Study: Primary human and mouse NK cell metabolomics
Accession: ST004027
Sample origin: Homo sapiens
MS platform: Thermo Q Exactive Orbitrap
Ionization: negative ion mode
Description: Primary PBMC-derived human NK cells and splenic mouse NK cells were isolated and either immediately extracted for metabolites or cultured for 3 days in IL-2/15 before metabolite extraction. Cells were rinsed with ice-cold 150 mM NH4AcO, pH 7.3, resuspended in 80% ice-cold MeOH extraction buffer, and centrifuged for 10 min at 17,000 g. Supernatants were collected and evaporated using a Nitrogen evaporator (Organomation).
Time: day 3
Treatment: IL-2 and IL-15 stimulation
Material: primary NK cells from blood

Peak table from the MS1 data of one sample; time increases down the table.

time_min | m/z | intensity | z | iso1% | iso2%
18.33 | 116.933 | 1.0e4 | - | - | -
18.33 | 442.829 | 8.0e3 | - | - | -
18.33 | 153.090 | 7.6e3 | - | - | -
18.33 | 274.879 | 6.5e3 | - | - | -
18.39 | 222.913 | 1.3e5 | - | - | -
18.39 | 240.949 | 2.9e4 | - | - | -
18.39 | 140.034 | 6.9e3 | - | - | -
18.39 | 269.102 | 5.9e3 | - | - | -
18.39 | 325.891 | 5.7e3 | - | - | -
18.45 | 300.915 | 2.3e4 | - | - | -
18.45 | 120.055 | 6.5e3 | - | - | -
18.45 | 278.880 | 5.9e3 | - | - | -
18.50 | 162.892 | 2.6e4 | - | - | -
18.50 | 196.909 | 1.5e4 | - | - | -
18.50 | 284.866 | 9.3e3 | - | - | -
18.50 | 135.028 | 6.9e3 | - | - | -
18.50 | 209.089 | 6.3e3 | - | - | -
18.50 | 184.060 | 5.8e3 | - | - | -
18.50 | 337.866 | 5.8e3 | - | - | -
18.56 | 159.892 | 1.6e4 | - | - | -
18.56 | 116.931 | 1.6e4 | - | - | -
18.56 | 161.892 | 1.1e4 | - | - | -
18.56 | 227.914 | 7.7e3 | - | - | -
18.56 | 150.066 | 6.5e3 | - | - | -
18.62 | 176.894 | 2.5e4 | - | - | -
18.62 | 366.886 | 1.2e4 | - | - | -
18.62 | 247.910 | 1.1e4 | - | - | -
18.62 | 194.913 | 8.0e3 | - | - | -
18.68 | 196.902 | 4.3e4 | - | - | -
18.68 | 160.891 | 1.9e4 | - | - | -
18.68 | 156.893 | 1.5e4 | - | - | -
18.68 | 164.894 | 1.1e4 | - | - | -
18.68 | 175.060 | 7.9e3 | - | - | -
18.68 | 155.045 | 6.1e3 | - | - | -
18.74 | 342.871 | 2.2e4 | - | - | -
18.74 | 205.934 | 1.2e4 | - | - | -
18.74 | 158.891 | 9.4e3 | - | - | -
18.74 | 154.049 | 6.8e3 | - | - | -
18.74 | 260.128 | 6.5e3 | - | - | -
18.79 | 244.873 | 1.9e4 | - | - | -
18.85 | 134.893 | 7.2e4 | - | - | -
18.85 | 181.957 | 1.8e4 | - | - | -
18.85 | 221.117 | 7.0e3 | - | - | -
18.85 | 197.901 | 5.4e3 | - | - | -
18.91 | 118.925 | 5.4e4 | - | - | -
18.91 | 118.940 | 2.1e4 | - | - | -
18.96 | 116.923 | 1.7e4 | - | - | -
18.96 | 322.861 | 6.4e3 | - | - | -
18.96 | 436.825 | 6.2e3 | - | - | -
19.02 | 122.033 | 8.0e3 | - | - | -
19.02 | 125.096 | 5.7e3 | - | - | -
19.08 | 136.890 | 2.5e4 | - | - | -
19.08 | 236.869 | 1.7e4 | - | - | -
19.08 | 198.922 | 7.8e3 | - | - | -
19.08 | 320.889 | 7.1e3 | - | - | -
19.08 | 123.043 | 6.7e3 | - | - | -
19.13 | 99.924 | 7.8e4 | - | - | -
19.13 | 156.919 | 1.2e4 | - | - | -
19.13 | 272.916 | 6.2e3 | - | - | -
19.13 | 230.985 | 5.9e3 | - | - | -
19.13 | 129.999 | 5.4e3 | - | - | -
19.19 | 109.028 | 7.5e3 | - | - | -
19.19 | 215.091 | 6.2e3 | - | - | -
19.25 | 316.880 | 7.9e3 | - | - | -
19.25 | 115.919 | 7.5e3 | - | - | -
19.31 | 239.870 | 1.7e4 | - | - | -
19.31 | 416.851 | 1.4e4 | - | - | -
19.31 | 135.893 | 9.6e3 | - | - | -
19.31 | 207.137 | 7.4e3 | - | - | -
19.31 | 150.936 | 6.7e3 | - | - | -
19.36 | 238.869 | 2.9e4 | - | - | -
19.36 | 398.839 | 8.3e3 | - | - | -
19.36 | 150.054 | 5.6e3 | - | - | -
19.42 | 114.932 | 1.1e5 | - | - | -
19.42 | 100.924 | 9.6e3 | - | - | -
19.42 | 290.901 | 9.0e3 | - | - | -
19.48 | 358.905 | 7.0e3 | - | - | -
19.48 | 127.038 | 6.8e3 | - | - | -
19.48 | 105.054 | 6.8e3 | - | - | -
19.54 | 138.909 | 2.1e4 | - | - | -
19.54 | 406.879 | 7.3e3 | - | - | -
19.59 | 116.931 | 1.3e4 | - | - | -
19.59 | 134.912 | 9.3e3 | - | - | -
19.59 | 240.886 | 7.2e3 | - | - | -
19.59 | 154.049 | 5.9e3 | - | - | -
19.59 | 134.922 | 5.3e3 | - | - | -
19.59 | 226.107 | 5.3e3 | - | - | -
19.65 | 100.971 | 8.6e3 | - | - | -
19.65 | 306.896 | 6.7e3 | - | - | -
19.65 | 177.090 | 5.9e3 | - | - | -
19.71 | 118.931 | 1.7e4 | - | - | -
19.71 | 135.049 | 7.2e3 | - | - | -
19.71 | 194.913 | 6.6e3 | - | - | -
19.71 | 337.866 | 6.5e3 | - | - | -
19.71 | 129.037 | 6.4e3 | - | - | -
19.71 | 115.050 | 6.0e3 | - | - | -
19.76 | 200.956 | 4.6e4 | - | - | -
19.76 | 276.900 | 4.5e4 | - | - | -
19.76 | 216.933 | 2.9e4 | - | - | -
19.76 | 256.914 | 1.3e4 | - | - | -
19.76 | 165.942 | 7.5e3 | - | - | -
19.76 | 276.912 | 6.6e3 | - | - | -
19.76 | 114.935 | 6.5e3 | - | - | -
19.76 | 276.925 | 6.0e3 | - | - | -
19.76 | 83.993 | 5.3e3 | - | - | -
19.82 | 84.007 | 6.4e3 | - | - | -
19.87 | 344.851 | 7.6e3 | - | - | -
19.87 | 436.837 | 6.3e3 | - | - | -
19.98 | 410.883 | 8.4e3 | - | - | -
20.04 | 436.824 | 9.1e3 | - | - | -
20.04 | 94.982 | 7.5e3 | - | - | -
20.10 | 143.914 | 5.0e4 | - | - | -
20.10 | 376.858 | 3.9e4 | 1 | 15 | -
20.10 | 392.861 | 7.6e3 | - | - | -
20.10 | 250.035 | 6.6e3 | - | - | -
20.10 | 184.060 | 6.5e3 | - | - | -
20.10 | 154.049 | 5.9e3 | - | - | -
20.10 | 128.070 | 5.5e3 | - | - | -
20.15 | 116.923 | 1.4e4 | - | - | -
20.15 | 150.958 | 6.3e3 | - | - | -
20.21 | 255.917 | 1.5e4 | - | - | -
20.21 | 224.043 | 6.9e3 | - | - | -
20.21 | 332.907 | 6.2e3 | - | - | -
20.27 | 176.940 | 8.4e4 | - | - | -
20.27 | 136.990 | 7.4e3 | - | - | -
20.32 | 144.914 | 7.3e3 | - | - | -
20.32 | 266.037 | 6.0e3 | - | - | -
20.38 | 166.060 | 1.5e4 | - | - | -
20.38 | 180.032 | 6.4e3 | - | - | -
20.38 | 214.925 | 6.2e3 | - | - | -
20.38 | 260.128 | 5.6e3 | - | - | -
20.43 | 337.865 | 7.1e3 | - | - | -
20.49 | 396.844 | 7.1e3 | - | - | -
20.49 | 361.892 | 6.3e3 | - | - | -
20.49 | 108.019 | 5.9e3 | - | - | -
20.49 | 269.247 | 5.5e3 | - | - | -
20.55 | 160.963 | 7.7e3 | - | - | -
20.55 | 133.039 | 7.3e3 | - | - | -
20.55 | 177.090 | 6.6e3 | - | - | -
20.55 | 146.034 | 6.0e3 | - | - | -
20.60 | 260.935 | 7.2e3 | - | - | -
20.66 | 162.959 | 2.0e5 | - | - | -
20.66 | 298.939 | 1.2e4 | - | - | -
20.66 | 239.948 | 6.3e3 | - | - | -
20.72 | 162.066 | 7.3e3 | - | - | -
20.72 | 227.914 | 6.3e3 | - | - | -
20.78 | 370.890 | 1.0e4 | - | - | -
20.78 | 276.912 | 7.4e3 | - | - | -
20.78 | 153.029 | 6.8e3 | - | - | -
20.83 | 234.943 | 4.6e4 | - | - | -
20.83 | 280.941 | 7.4e3 | - | - | -
20.83 | 127.038 | 7.4e3 | - | - | -
20.83 | 154.049 | 6.9e3 | - | - | -
20.89 | 129.037 | 6.7e3 | - | - | -
20.94 | 134.016 | 7.9e3 | - | - | -
20.94 | 125.096 | 6.8e3 | - | - | -
20.94 | 300.927 | 6.3e3 | - | - | -
21.06 | 580.255 | 1.1e4 | - | - | -
21.06 | 174.964 | 1.1e4 | - | - | -
21.06 | 276.925 | 8.0e3 | - | - | -
21.06 | 313.901 | 6.6e3 | - | - | -
21.06 | 120.044 | 6.4e3 | - | - | -
21.11 | 227.091 | 1.3e4 | - | - | -
21.11 | 410.834 | 1.0e4 | - | - | -
21.11 | 240.936 | 7.0e3 | - | - | -
21.11 | 232.923 | 7.0e3 | - | - | -
21.11 | 115.050 | 6.6e3 | - | - | -
21.11 | 492.831 | 6.2e3 | - | - | -
21.16 | 355.096 | 7.4e3 | - | - | -
21.16 | 152.969 | 6.3e3 | - | - | -
21.23 | 167.052 | 1.1e4 | - | - | -
21.23 | 201.975 | 7.9e3 | - | - | -
21.23 | 316.904 | 6.6e3 | - | - | -
21.23 | 250.035 | 6.4e3 | - | - | -
21.23 | 214.937 | 6.1e3 | - | - | -
21.28 | 155.958 | 1.2e4 | - | - | -
21.28 | 161.982 | 1.0e4 | - | - | -
21.28 | 316.880 | 1.0e4 | - | - | -
21.28 | 260.128 | 7.1e3 | - | - | -
21.28 | 358.905 | 5.8e3 | - | - | -
21.33 | 172.969 | 1.2e5 | - | - | -
21.33 | 212.949 | 2.0e4 | - | - | -
21.33 | 166.064 | 7.7e3 | - | - | -
21.33 | 224.043 | 7.6e3 | - | - | -
21.33 | 105.054 | 6.5e3 | - | - | -
21.33 | 488.860 | 6.1e3 | - | - | -
21.39 | 250.946 | 1.5e5 | - | - | -
21.39 | 76.981 | 1.3e4 | - | - | -
21.39 | 436.824 | 8.0e3 | - | - | -
21.39 | 270.891 | 7.0e3 | - | - | -
21.45 | 105.934 | 5.8e3 | - | - | -
21.50 | 232.936 | 4.5e4 | - | - | -
21.50 | 184.060 | 6.5e3 | - | - | -
21.50 | 202.071 | 6.1e3 | - | - | -
21.50 | 377.857 | 6.0e3 | - | - | -
21.56 | 254.918 | 1.3e5 | - | - | -
21.56 | 154.970 | 4.4e4 | - | - | -
21.56 | 254.930 | 2.1e4 | - | - | -
21.56 | 234.931 | 2.0e4 | - | - | -
21.56 | 252.942 | 1.6e4 | - | - | -
